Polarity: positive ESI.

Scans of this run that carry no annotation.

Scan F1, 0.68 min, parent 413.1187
92.9646 5
158.0597 9
174.0552 40
180.1015 6
202.0496 100
210.0534 14
256.0607 8
273.9576 8

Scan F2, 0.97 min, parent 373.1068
56.9654 5
192.0332 10
215.0494 8
217.0647 18
235.0757 12
243.0448 6
261.0544 100
262.0575 8
279.0649 37
363.0170 5

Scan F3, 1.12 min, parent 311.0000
178.0175 17
180.0333 20
196.0276 27
198.0437 17
206.0128 17
208.0281 7
224.0230 98
242.0335 20
269.9745 7
287.9842 100
305.9948 40

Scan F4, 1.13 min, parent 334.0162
178.0178 16
180.0329 10
196.0274 20
198.0434 17
206.0124 19
224.0231 79
242.0330 19
269.9747 6
287.9843 100
288.9875 5
305.9951 34

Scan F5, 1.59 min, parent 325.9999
134.0472 4
149.0709 5
205.0168 20
223.0279 100
226.9166 6
241.0383 46
242.0410 4
247.1182 34
298.9359 5
302.9839 52
320.9951 29

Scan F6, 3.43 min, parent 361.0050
56.9654 7
59.0630 5
97.9034 6
188.0714 9
213.0077 26
214.7733 7
265.0835 100
276.9690 12
299.0591 94
315.0524 7
317.0705 63
333.0664 9
337.1514 7
361.0051 77

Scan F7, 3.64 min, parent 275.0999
82.0834 2
84.9598 11
99.9868 5
139.0475 18
139.9446 3
189.0434 10
207.0547 3
210.9504 19
211.9844 3
228.9608 16
232.9283 10
243.0988 5
250.9383 5
275.0995 100

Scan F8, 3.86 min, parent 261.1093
61.9842 6
90.9767 100
116.9674 7
145.9413 7
229.0842 11
237.9081 32
261.1088 36

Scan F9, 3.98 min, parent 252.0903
91.9277 7
203.0949 34
210.9504 13
221.1070 13
229.0752 30
230.0792 4
247.0848 100

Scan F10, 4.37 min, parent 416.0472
123.0415 4
313.0748 24
331.0864 14
375.0220 26
393.0317 100
394.0353 7

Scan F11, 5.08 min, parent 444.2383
58.0656 100
59.0608 35
105.0698 16
121.0649 5

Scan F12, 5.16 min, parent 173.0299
99.0032 11
122.0192 56
130.0395 4
132.0035 16
148.9769 8
149.9406 4
150.0142 100
